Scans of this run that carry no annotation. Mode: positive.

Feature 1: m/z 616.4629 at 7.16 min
++++ [> 60 %]: 614.511 | +++ [25–60 %]: 614.448 | ++ [5–25 %]: 613.447 390.249 318.242 449.303 250.115 200.091 334.148 313.271

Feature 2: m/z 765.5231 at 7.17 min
++++ [> 60 %]: 763.495 | +++ [25–60 %]: 762.480 761.493 605.442 587.459 470.273 523.599 463.339 585.444 762.526

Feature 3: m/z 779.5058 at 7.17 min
++++ [> 60 %]: 693.417 469.278 779.497 313.275 541.297 | +++ [25–60 %]: 777.513 301.092 679.392 314.275 555.312

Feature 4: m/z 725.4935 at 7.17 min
++++ [> 60 %]: 285.239 723.511 | +++ [25–60 %]: 686.446 685.438 159.118 564.459 161.133 431.233 447.274 710.470

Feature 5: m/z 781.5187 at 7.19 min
++++ [> 60 %]: 693.419 469.275 | +++ [25–60 %]: 763.496 694.423 541.299 301.089 313.272 779.491 470.285 | ++ [5–25 %]: 373.111

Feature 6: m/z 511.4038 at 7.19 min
++++ [> 60 %]: 508.577 508.548 509.583 | +++ [25–60 %]: 509.550 | ++ [5–25 %]: 509.399 434.889 494.372 284.297 150.067 236.239

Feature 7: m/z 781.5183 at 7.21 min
++++ [> 60 %]: 693.414 779.496 313.273 469.274 | +++ [25–60 %]: 541.300 763.499 | ++ [5–25 %]: 301.089 764.493 694.433 695.418

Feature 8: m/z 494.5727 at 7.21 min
++++ [> 60 %]: 270.314 242.286 243.288 | +++ [25–60 %]: 206.156 492.546 163.077 472.453 222.217 226.948 491.424

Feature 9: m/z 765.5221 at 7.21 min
++++ [> 60 %]: 765.512 | +++ [25–60 %]: 469.277 | ++ [5–25 %]: 763.495 537.302 314.279 275.201 603.463 538.300 | + [≤ 5 %]: 313.271 762.480

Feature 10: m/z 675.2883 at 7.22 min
++++ [> 60 %]: 591.256 673.455 | +++ [25–60 %]: 531.237 559.231 549.288 592.260 551.301 550.280 | ++ [5–25 %]: 599.271 217.107

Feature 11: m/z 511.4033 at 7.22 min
++++ [> 60 %]: 508.576 509.582 | +++ [25–60 %]: 508.544 | ++ [5–25 %]: 509.351 306.898 508.334 509.297 454.255 266.117 438.237

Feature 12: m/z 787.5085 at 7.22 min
++++ [> 60 %]: 497.303 | +++ [25–60 %]: 785.536 313.271 784.519 768.550 495.292 185.040 606.473 314.271 288.238

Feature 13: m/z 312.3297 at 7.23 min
++++ [> 60 %]: 146.109 135.053 198.190 261.195 158.965 310.131 | +++ [25–60 %]: 204.866 271.275 216.194 257.241

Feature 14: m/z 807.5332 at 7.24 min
++++ [> 60 %]: 805.506 | +++ [25–60 %]: 497.309 | ++ [5–25 %]: 333.201 226.947 551.281 313.275 612.509 582.358 759.479 552.282

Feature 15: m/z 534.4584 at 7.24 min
++++ [> 60 %]: 516.439 532.430 | +++ [25–60 %]: 260.236 517.442 | ++ [5–25 %]: 531.425 518.446 132.088 515.358 261.239 484.420

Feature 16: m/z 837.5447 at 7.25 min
++++ [> 60 %]: 837.534 | +++ [25–60 %]: 835.512 497.304 833.530 766.515 | ++ [5–25 %]: 226.950 639.402 702.868 787.499 499.323

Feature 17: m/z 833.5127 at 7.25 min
++++ [> 60 %]: 831.519 | +++ [25–60 %]: 765.510 766.514 497.307 | ++ [5–25 %]: 833.525 343.139 585.319 469.266 498.307 537.322

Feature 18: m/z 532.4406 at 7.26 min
++++ [> 60 %]: 516.440 530.533 | +++ [25–60 %]: 529.418 530.422 260.236 278.246 491.350 530.375 | ++ [5–25 %]: 201.171 399.246

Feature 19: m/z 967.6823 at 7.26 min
++++ [> 60 %]: 226.948 807.596 766.524 672.426 543.428 577.309 285.238 962.050 118.062 136.117

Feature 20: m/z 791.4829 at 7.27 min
++++ [> 60 %]: 789.508 791.478 313.270 | +++ [25–60 %]: 515.262 497.303 517.274 787.493 | ++ [5–25 %]: 788.501 565.293 629.470

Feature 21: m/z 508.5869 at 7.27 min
++++ [> 60 %]: 236.236 | +++ [25–60 %]: 492.436 493.443 | ++ [5–25 %]: 224.231 284.287 474.428 454.815 225.244 461.418 506.556

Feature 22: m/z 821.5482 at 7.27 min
++++ [> 60 %]: 821.540 | +++ [25–60 %]: 819.519 497.309 | ++ [5–25 %]: 775.534 498.311 777.527 763.489 492.442 776.536 205.074

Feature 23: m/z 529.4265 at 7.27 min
++++ [> 60 %]: 529.421 208.203 | +++ [25–60 %]: 527.389 511.431 492.416 410.229 249.147 209.211 293.213 336.211

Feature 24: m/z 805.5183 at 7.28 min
++++ [> 60 %]: 805.508 | ++ [5–25 %]: 497.308 759.463 678.433 569.330 760.474 226.952 803.496 | + [≤ 5 %]: 677.421 637.388

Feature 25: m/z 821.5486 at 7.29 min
++++ [> 60 %]: 821.539 | +++ [25–60 %]: 497.310 | ++ [5–25 %]: 819.526 239.250 226.952 498.317 565.307 721.438 775.533 776.553

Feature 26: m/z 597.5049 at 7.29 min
++++ [> 60 %]: 597.496 | ++ [5–25 %]: 594.442 204.137 532.429 595.409 579.480 142.939 483.292 280.215 138.056

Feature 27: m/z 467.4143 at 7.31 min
++++ [> 60 %]: 467.409 | ++ [5–25 %]: 466.534 467.538 | + [≤ 5 %]: 466.356

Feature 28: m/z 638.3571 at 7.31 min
++++ [> 60 %]: 638.349 | ++ [5–25 %]: 447.213 461.235 517.259 475.246 635.148 611.349 610.355 635.425 636.469

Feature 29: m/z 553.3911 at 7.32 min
++++ [> 60 %]: 279.189 467.394 550.621 551.340 | +++ [25–60 %]: 550.400 551.266 551.428 551.634 455.325 494.383

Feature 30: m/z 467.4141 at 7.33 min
++++ [> 60 %]: 467.408 | + [≤ 5 %]: 279.191

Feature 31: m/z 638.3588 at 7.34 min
++++ [> 60 %]: 610.351 517.260 475.249 462.238 | +++ [25–60 %]: 611.356 461.230 518.262 447.218 433.199 596.344

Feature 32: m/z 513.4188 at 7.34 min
++++ [> 60 %]: 511.389 | +++ [25–60 %]: 510.554 408.385 243.940 257.115 286.338 345.130 | ++ [5–25 %]: 187.088 232.063 153.066

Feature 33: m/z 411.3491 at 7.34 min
++++ [> 60 %]: 117.078 301.155 217.152 283.027 139.002 270.309 158.965 183.119 212.836 392.751

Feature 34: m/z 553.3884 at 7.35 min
++++ [> 60 %]: 553.380 | ++ [5–25 %]: 551.458 551.633 276.199 551.377 277.198 122.101 550.615 213.152 536.500

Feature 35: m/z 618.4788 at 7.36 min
++++ [> 60 %]: 450.317 616.490 | +++ [25–60 %]: 616.424 335.215 616.447 294.228 536.273 420.306 404.309 615.484

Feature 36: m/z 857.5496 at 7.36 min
++++ [> 60 %]: 789.510 853.627 854.576 791.521 579.315 855.561 853.558 855.615 515.258 790.526

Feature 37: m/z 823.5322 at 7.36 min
++++ [> 60 %]: 821.533 | +++ [25–60 %]: 497.309 | ++ [5–25 %]: 567.268 349.203 568.275 226.949 313.269 411.334 498.308 615.404

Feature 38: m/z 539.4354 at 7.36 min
++++ [> 60 %]: 536.616 537.391 | +++ [25–60 %]: 537.605 530.876 513.363 523.441 | ++ [5–25 %]: 168.138 504.312 468.404 536.421

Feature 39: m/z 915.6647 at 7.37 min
++++ [> 60 %]: 494.575 467.413 533.286 460.234 533.451 817.579 416.152 304.296 871.606 912.577

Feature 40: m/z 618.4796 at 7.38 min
++++ [> 60 %]: 421.316 | +++ [25–60 %]: 450.319 420.308 600.461 615.453 150.065 392.277 | ++ [5–25 %]: 390.299 616.476 151.071

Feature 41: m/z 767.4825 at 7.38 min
++++ [> 60 %]: 489.245 763.497 764.503 765.503 | +++ [25–60 %]: 490.246 519.289 | ++ [5–25 %]: 469.282 313.269 520.292 305.211

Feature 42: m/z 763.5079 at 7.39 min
++++ [> 60 %]: 469.278 489.248 | +++ [25–60 %]: 519.294 470.278 | ++ [5–25 %]: 761.487 317.203 335.253 536.293 490.245 601.435

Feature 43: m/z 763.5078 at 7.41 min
++++ [> 60 %]: 469.277 | +++ [25–60 %]: 470.277 761.475 317.207 535.287 489.242 313.273 | ++ [5–25 %]: 243.080 522.590 536.289

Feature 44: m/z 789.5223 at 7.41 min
++++ [> 60 %]: 497.305 | +++ [25–60 %]: 533.271 787.612 | ++ [5–25 %]: 537.298 630.471 495.290 787.495 226.949 498.314 519.274

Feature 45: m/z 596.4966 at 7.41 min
++++ [> 60 %]: 544.469 272.259 289.214 | +++ [25–60 %]: 273.223 290.223 578.479 561.473 545.471 526.461 129.070

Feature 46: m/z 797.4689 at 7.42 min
++++ [> 60 %]: 761.480 | +++ [25–60 %]: 762.485 | ++ [5–25 %]: 533.271 763.483 | + [≤ 5 %]: 469.276 534.278 158.960 313.273 793.532 693.417

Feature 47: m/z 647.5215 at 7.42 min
++++ [> 60 %]: 645.448 645.491 | +++ [25–60 %]: 226.954 644.573 431.269 644.484 479.492 578.409 195.924 234.184

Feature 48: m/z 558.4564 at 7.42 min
++++ [> 60 %]: 556.428 285.238 541.453 275.190 | +++ [25–60 %]: 100.076 287.242 304.221 512.714 105.069 243.198

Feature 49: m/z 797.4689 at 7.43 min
++++ [> 60 %]: 761.480 797.457 | +++ [25–60 %]: 762.483 | ++ [5–25 %]: 763.486 533.271 | + [≤ 5 %]: 469.277 315.190 534.272 764.485 285.237

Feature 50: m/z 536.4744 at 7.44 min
++++ [> 60 %]: 262.253 518.456 | +++ [25–60 %]: 519.456 263.254 | ++ [5–25 %]: 280.263 520.458 250.252 500.448 468.417 486.432

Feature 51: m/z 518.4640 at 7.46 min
++++ [> 60 %]: 142.936 481.283 | +++ [25–60 %]: 262.255 515.358 270.319 516.405 518.464 479.287 | ++ [5–25 %]: 257.110 175.146

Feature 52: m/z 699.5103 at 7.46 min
++++ [> 60 %]: 697.471 226.950 362.929 697.561 652.461 430.914 | +++ [25–60 %]: 181.056 283.161 249.159 287.215

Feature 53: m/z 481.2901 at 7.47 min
++++ [> 60 %]: 481.283 | ++ [5–25 %]: 439.133 166.084 123.095 479.357 208.201 270.214 282.281 456.336 198.153

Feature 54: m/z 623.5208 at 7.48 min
++++ [> 60 %]: 621.485 558.448 620.468 621.471 620.516 620.411 | +++ [25–60 %]: 620.907 621.273 585.397 557.285

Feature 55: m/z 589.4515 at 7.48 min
++++ [> 60 %]: 589.445 | +++ [25–60 %]: 587.429 521.323 | ++ [5–25 %]: 313.269 586.409 333.207 287.228 142.935 420.332 454.458

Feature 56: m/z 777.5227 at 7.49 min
++++ [> 60 %]: 777.513 | ++ [5–25 %]: 187.075 775.487 313.268 259.208 285.241 522.594 653.373 773.500 771.533

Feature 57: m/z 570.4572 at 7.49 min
++++ [> 60 %]: 568.421 304.224 567.424 305.189 226.948 253.149 381.414 | +++ [25–60 %]: 352.284 568.393 199.048

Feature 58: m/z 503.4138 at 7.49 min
++++ [> 60 %]: 501.351 165.093 | +++ [25–60 %]: 403.776 472.964 271.150 371.164 476.246 500.435 352.165 463.309

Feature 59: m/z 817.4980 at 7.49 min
++++ [> 60 %]: 515.257 | +++ [25–60 %]: 543.291 815.522 497.306 516.265 814.502 | ++ [5–25 %]: 544.289 652.559 359.267 814.594

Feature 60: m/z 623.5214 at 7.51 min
++++ [> 60 %]: 620.474 621.416 | +++ [25–60 %]: 620.418 621.448 340.355 621.755 293.209 603.476 554.414 585.399

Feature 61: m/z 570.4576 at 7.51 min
++++ [> 60 %]: 304.222 567.399 | +++ [25–60 %]: 290.209 374.265 272.197 361.284 305.227 568.394 389.743 148.113

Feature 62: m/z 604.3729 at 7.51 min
++++ [> 60 %]: 602.478 309.288 517.256 601.503 | +++ [25–60 %]: 349.232 577.366 602.546 576.365 601.461 461.228

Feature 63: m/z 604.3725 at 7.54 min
++++ [> 60 %]: 604.365 | +++ [25–60 %]: 601.472 | ++ [5–25 %]: 602.484 475.251 570.513 576.364 461.230 563.353 433.199 517.247

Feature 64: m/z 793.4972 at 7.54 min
++++ [> 60 %]: 791.527 | +++ [25–60 %]: 761.482 491.259 492.254 544.289 762.490 469.281 497.309 | ++ [5–25 %]: 521.320 222.170

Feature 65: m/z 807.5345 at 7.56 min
++++ [> 60 %]: 497.308 680.445 569.328 301.089 789.515 | +++ [25–60 %]: 625.390 805.518 721.442 570.329 722.445

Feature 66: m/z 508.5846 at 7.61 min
++++ [> 60 %]: 508.578 | ++ [5–25 %]: 385.218 386.363 274.319 298.316 322.300 212.073 278.273 505.402 160.076

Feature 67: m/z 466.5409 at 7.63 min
++++ [> 60 %]: 436.260 210.118 214.182 237.217 157.099 463.383 226.948 392.980 464.297 350.755

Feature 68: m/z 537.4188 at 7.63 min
++++ [> 60 %]: 495.296 535.271 518.463 535.444 535.389 421.337 519.468 405.334 299.194 309.156

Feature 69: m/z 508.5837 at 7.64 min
++++ [> 60 %]: 505.362 149.137 505.437 252.131 506.518 229.103 284.296 270.323 256.254 320.313

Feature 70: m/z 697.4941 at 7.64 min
++++ [> 60 %]: 652.453 661.519 381.749 | +++ [25–60 %]: 695.951 694.439 223.156 423.200 462.312 633.451 345.226

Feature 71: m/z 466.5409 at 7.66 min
++++ [> 60 %]: 123.044 242.280 224.236 205.125 132.049 124.970 237.241 450.424 369.318 303.304

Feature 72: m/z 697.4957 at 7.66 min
++++ [> 60 %]: 694.566 693.489 226.953 297.258 414.286 430.909 209.078 320.178 165.093 694.505

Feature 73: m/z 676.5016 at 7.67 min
++++ [> 60 %]: 591.256 | +++ [25–60 %]: 592.262 674.491 531.239 263.121 | ++ [5–25 %]: 672.481 560.250 516.248 477.316 235.097

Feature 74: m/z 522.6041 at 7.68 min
++++ [> 60 %]: 522.597 | + [≤ 5 %]: 506.454 520.582 250.248 270.313 142.938 271.317 519.371 299.063 520.401

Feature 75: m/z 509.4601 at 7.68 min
++++ [> 60 %]: 509.453 | ++ [5–25 %]: 507.395 263.982 | + [≤ 5 %]: 257.302 142.932 472.233 284.287 313.281 376.884 504.925

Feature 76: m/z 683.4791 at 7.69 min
++++ [> 60 %]: 683.471 | ++ [5–25 %]: 407.201 614.480 680.611 681.445 680.556 333.189 497.315 533.218 543.326

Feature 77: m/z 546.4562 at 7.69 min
++++ [> 60 %]: 546.449 | ++ [5–25 %]: 525.438 543.437 544.375 293.206 106.100 119.085 543.390 477.406 277.201

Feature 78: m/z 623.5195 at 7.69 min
++++ [> 60 %]: 621.305 | +++ [25–60 %]: 561.282 621.459 | ++ [5–25 %]: 562.292 461.224 593.271 620.454 553.397 193.101 460.219

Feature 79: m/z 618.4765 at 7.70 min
++++ [> 60 %]: 618.468 561.283 615.450 | +++ [25–60 %]: 616.464 602.502 461.233 533.256 462.235 460.229 593.282

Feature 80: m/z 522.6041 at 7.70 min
++++ [> 60 %]: 522.597 | + [≤ 5 %]: 506.460 250.251 520.581 467.416 520.393 507.460 519.412 142.940 488.441

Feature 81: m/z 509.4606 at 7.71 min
++++ [> 60 %]: 509.454 | + [≤ 5 %]: 506.373 504.760 507.403 271.322 340.355 366.170 463.512 461.179 284.305

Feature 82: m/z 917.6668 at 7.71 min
++++ [> 60 %]: 789.989 | +++ [25–60 %]: 509.453 413.262 666.561 506.380 137.136 388.260 913.612 217.196 495.313

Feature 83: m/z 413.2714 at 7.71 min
++++ [> 60 %]: 394.402 410.469 | +++ [25–60 %]: 411.344 395.406 | ++ [5–25 %]: 301.150 175.034 396.409 411.471 345.123 367.188

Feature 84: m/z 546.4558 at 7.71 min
++++ [> 60 %]: 546.449 | ++ [5–25 %]: 525.452 468.405 313.272 543.455 95.087 250.112 316.188 | + [≤ 5 %]: 291.206 340.274

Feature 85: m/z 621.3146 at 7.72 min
++++ [> 60 %]: 621.306 | +++ [25–60 %]: 561.282 562.292 | ++ [5–25 %]: 619.440 618.467 618.415 460.216 146.114 461.232 154.053

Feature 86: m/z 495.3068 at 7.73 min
++++ [> 60 %]: 495.300 | ++ [5–25 %]: 493.422 | + [≤ 5 %]: 226.951 419.389 492.379 492.398 493.545 219.007 493.059 440.381

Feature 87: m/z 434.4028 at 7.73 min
++++ [> 60 %]: 434.396 | ++ [5–25 %]: 159.008 | + [≤ 5 %]: 431.315 384.098 400.205 178.099 432.386 210.988 395.252 229.142

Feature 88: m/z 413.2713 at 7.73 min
++++ [> 60 %]: 413.266 | +++ [25–60 %]: 394.405 | ++ [5–25 %]: 410.469 411.336 395.406 411.470 377.378 134.100 245.251 396.413

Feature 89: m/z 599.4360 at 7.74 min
++++ [> 60 %]: 599.427 | ++ [5–25 %]: 309.285 596.406 596.485 597.475 210.188 560.468 597.368 416.295 463.884

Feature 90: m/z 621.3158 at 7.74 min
++++ [> 60 %]: 561.288 619.457 618.467 562.291 | +++ [25–60 %]: 461.239 605.487 285.238 603.439 533.249 574.424

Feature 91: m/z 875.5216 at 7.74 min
++++ [> 60 %]: 807.521 | +++ [25–60 %]: 808.524 | ++ [5–25 %]: 809.529 829.499 875.519 810.533 619.304 873.567 579.310 | + [≤ 5 %]: 871.543

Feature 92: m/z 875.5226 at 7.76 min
++++ [> 60 %]: 807.523 | +++ [25–60 %]: 808.525 | ++ [5–25 %]: 829.504 809.527 830.504 551.289 | + [≤ 5 %]: 439.258 810.535 808.620 580.320

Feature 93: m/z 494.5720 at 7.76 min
++++ [> 60 %]: 242.281 492.370 270.310 | +++ [25–60 %]: 492.416 334.818 109.027 414.258 361.232 208.144 362.314

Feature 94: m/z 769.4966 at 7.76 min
++++ [> 60 %]: 491.256 767.471 492.267 519.292 | +++ [25–60 %]: 566.888 766.513 489.284 767.555 697.475 285.240

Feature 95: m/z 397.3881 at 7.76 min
++++ [> 60 %]: 397.382 | +++ [25–60 %]: 147.115 | ++ [5–25 %]: 161.132 149.128 109.101 215.175 229.197 97.104 287.272 148.122

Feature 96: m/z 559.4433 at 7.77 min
++++ [> 60 %]: 559.443 | +++ [25–60 %]: 557.489 557.388 | ++ [5–25 %]: 149.097 105.073 555.454 179.067 478.251 541.476 542.903

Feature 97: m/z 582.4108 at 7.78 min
++++ [> 60 %]: 579.384 579.439 580.413 201.165 | +++ [25–60 %]: 339.199 367.195 156.874 285.178 304.137 580.910

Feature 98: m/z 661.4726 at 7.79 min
++++ [> 60 %]: 659.417 659.493 658.470 | +++ [25–60 %]: 142.939 658.500 173.124 315.169 114.093 146.121 528.302

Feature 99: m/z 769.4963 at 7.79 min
++++ [> 60 %]: 767.493 766.502 | +++ [25–60 %]: 491.257 489.244 766.591 494.225 561.437 633.482 767.128 605.456

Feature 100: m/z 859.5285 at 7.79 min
++++ [> 60 %]: 791.527 792.528 | +++ [25–60 %]: 857.522 | ++ [5–25 %]: 789.506 339.188 498.319 856.569 793.526 579.306 523.307

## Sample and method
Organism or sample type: Cyanobacteria
Acquired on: maXis
Study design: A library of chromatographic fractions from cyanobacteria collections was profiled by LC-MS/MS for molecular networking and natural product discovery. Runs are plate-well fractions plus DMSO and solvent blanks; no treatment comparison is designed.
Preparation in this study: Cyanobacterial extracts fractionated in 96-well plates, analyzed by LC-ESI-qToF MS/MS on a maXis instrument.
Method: LC-ESI-qToF MS/MS, maXis
Study: Cyanobacteria
Accession: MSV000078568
